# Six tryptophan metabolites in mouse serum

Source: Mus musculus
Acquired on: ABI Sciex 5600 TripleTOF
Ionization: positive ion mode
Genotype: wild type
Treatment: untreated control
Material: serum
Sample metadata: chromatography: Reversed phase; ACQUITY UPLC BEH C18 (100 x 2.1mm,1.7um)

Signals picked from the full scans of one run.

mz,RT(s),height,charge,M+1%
460.259,261,1.7e2,-,-
172.977,261,1.5e2,-,-
547.579,261,1.2e2,-,-
341.096,261,1.2e2,-,-
129.053,261,1.2e2,-,-
239.089,264,1.1e3,-,-
244.122,264,1.8e2,-,-
69.010,264,9.8e1,-,-
110.960,264,7.6e1,-,-
211.057,266,5.0e2,-,-
259.115,266,3.0e2,-,-
190.933,266,2.1e2,-,-
314.164,266,1.9e2,-,-
163.077,266,1.9e2,-,-
234.947,266,1.9e2,-,-
293.856,266,1.7e2,-,-
503.281,266,1.6e2,-,-
200.098,266,1.3e2,-,-
225.074,269,2.4e2,-,-
199.058,271,6.4e2,-,-
385.220,271,2.8e2,-,-
509.134,271,2.3e2,-,-
241.883,271,1.5e2,-,-
190.050,273,1.9e3,-,-
218.970,273,5.5e2,-,-
253.979,273,4.6e2,-,-
310.979,273,4.0e2,-,-
269.953,273,4.0e2,-,-
144.066,273,3.9e2,-,-
216.128,273,2.7e2,-,-
193.927,273,2.7e2,-,-
713.470,273,2.4e2,-,-
146.060,273,2.3e2,-,-
358.196,273,2.0e2,-,-
295.090,273,2.0e2,-,-
324.239,273,1.7e2,-,-
231.121,276,1.9e3,-,-
151.076,276,1.7e3,-,-
123.080,276,1.3e3,-,-
413.264,276,3.9e2,-,-
269.136,276,3.8e2,-,-
287.144,276,3.6e2,-,-
446.281,276,3.5e2,-,-
269.100,276,3.5e2,-,-
181.083,276,3.4e2,-,-
685.471,276,3.2e2,1,65
663.430,276,3.1e2,-,-
275.163,276,3.0e2,-,-
184.985,276,2.9e2,-,-
470.332,276,2.9e2,-,-
114.970,276,2.8e2,-,-
255.058,276,2.7e2,-,-
352.237,276,2.7e2,-,-
295.004,276,2.7e2,-,-
142.962,276,2.5e2,-,-
655.428,276,2.4e2,-,-
448.296,276,2.4e2,-,-
182.984,276,2.2e2,-,-
468.319,276,2.1e2,-,-
484.118,276,2.1e2,-,-
321.150,276,2.0e2,-,-
821.372,276,2.0e2,-,-
338.218,276,1.9e2,-,-
561.359,276,1.9e2,-,-
373.186,276,1.8e2,-,-
369.197,276,1.8e2,-,-
326.058,276,1.6e2,-,-
239.086,276,1.6e2,-,-
536.164,276,1.6e2,-,-
278.576,276,1.6e2,-,-
82.013,276,1.5e2,-,-
487.287,278,2.0e2,-,-
418.249,278,2.0e2,-,-
187.924,278,1.9e2,-,-
185.924,278,1.8e2,-,-
437.276,278,1.8e2,-,-
291.951,278,1.5e2,-,-
333.150,278,1.2e2,-,-
155.070,280,6.4e2,-,-
55.007,280,2.9e2,-,-
319.138,283,1.3e3,-,-
359.131,283,1.2e3,-,-
426.198,283,7.7e2,-,-
141.091,283,6.3e2,-,-
340.188,283,5.2e2,-,-
126.965,283,2.4e2,-,-
81.070,283,2.1e2,-,-
506.340,283,1.9e2,-,-
481.295,283,1.3e2,-,-
210.931,283,1.3e2,-,-
213.073,285,1.9e3,-,-
173.080,285,1.2e3,-,-
182.079,285,8.0e2,-,-
511.347,285,6.3e2,-,-
154.966,285,2.7e2,-,-
184.059,285,2.7e2,-,-
293.858,285,2.1e2,-,-
185.114,285,1.8e2,-,-
100.956,285,1.5e2,-,-
241.070,285,1.4e2,-,-
183.100,288,4.4e2,-,-
230.103,288,2.7e2,-,-
294.198,288,2.6e2,-,-
495.317,288,2.2e2,-,-
231.159,288,1.5e2,-,-
365.085,290,1.6e3,1,17
360.132,290,4.4e2,-,-
59.049,290,1.1e2,-,-
305.158,292,1.3e3,-,-
245.099,292,1.3e2,-,-
283.115,292,1.3e2,-,-
460.262,292,1.2e2,-,-
171.102,292,1.1e2,-,-
177.949,292,7.4e1,-,-
308.964,295,7.3e2,-,-
231.122,295,7.1e2,-,-
134.060,295,6.5e2,-,-
257.981,295,6.1e2,-,-
292.990,295,5.4e2,-,-
232.977,295,5.1e2,-,-
277.014,295,4.0e2,-,-
132.044,295,3.5e2,-,-
548.347,295,2.0e2,-,-
490.308,295,1.9e2,-,-
348.070,295,1.4e2,-,-
482.336,295,1.4e2,-,-
382.279,295,1.1e2,-,-
423.258,295,9.7e1,-,-
325.093,297,6.1e2,-,-
426.311,297,4.0e2,-,-
371.104,297,3.9e2,-,-
272.155,297,3.7e2,-,-
500.377,297,2.9e2,-,-
233.981,297,2.8e2,-,-
476.294,297,2.7e2,-,-
137.964,297,2.5e2,-,-
278.572,297,2.5e2,-,-
285.098,297,2.4e2,-,-
531.314,297,2.3e2,-,-
81.937,297,2.2e2,-,-
683.452,297,1.8e2,-,-
256.078,297,1.6e2,-,-
299.183,297,1.4e2,-,-
172.957,297,1.2e2,-,-
172.977,297,1.2e2,-,-
215.018,297,1.2e2,-,-
179.068,297,1.1e2,-,-
73.945,297,1.0e2,-,-
274.111,299,7.9e2,-,-
223.988,299,8.7e1,-,-
182.079,302,1.2e3,-,-
130.159,302,3.6e2,-,-
241.141,302,8.4e1,-,-
268.153,304,5.3e2,-,-
496.338,304,3.0e2,-,-
229.106,304,2.1e2,-,-
439.101,304,1.8e2,-,-
427.095,304,1.2e2,-,-
129.052,304,8.4e1,-,-
321.166,307,1.1e3,-,-
68.993,307,4.8e2,-,-
597.416,307,4.5e2,-,-
302.165,307,4.0e2,-,-
263.141,307,3.8e2,-,-
279.094,307,3.4e2,-,-
115.075,307,3.3e2,-,-
440.324,307,3.0e2,-,-
368.270,307,3.0e2,-,-
503.283,307,3.0e2,-,-
216.128,307,2.7e2,-,-
633.381,307,2.7e2,-,-
347.243,307,2.7e2,-,-
303.884,307,2.6e2,-,-
122.096,307,2.6e2,-,-
145.955,307,2.5e2,-,-
567.375,307,2.0e2,-,-
379.231,307,1.8e2,-,-
289.125,307,1.7e2,-,-
167.068,307,1.4e2,-,-
200.096,307,1.4e2,-,-
53.844,307,1.3e2,-,-
244.125,307,1.1e2,-,-
90.507,307,1.1e2,-,-
253.104,309,1.0e3,-,-
271.116,309,9.4e2,-,-
599.439,309,3.8e2,-,-
163.075,309,3.7e2,-,-
195.101,309,3.3e2,-,-
258.141,309,3.0e2,-,-
324.239,309,2.7e2,-,-
327.143,309,2.4e2,-,-
437.276,309,2.3e2,-,-
98.961,309,2.1e2,-,-
355.108,309,1.9e2,-,-
195.912,309,1.9e2,-,-
657.480,309,1.9e2,-,-
69.013,309,1.2e2,-,-
108.961,309,1.0e2,-,-
396.263,311,3.0e2,-,-
344.177,311,1.9e2,-,-
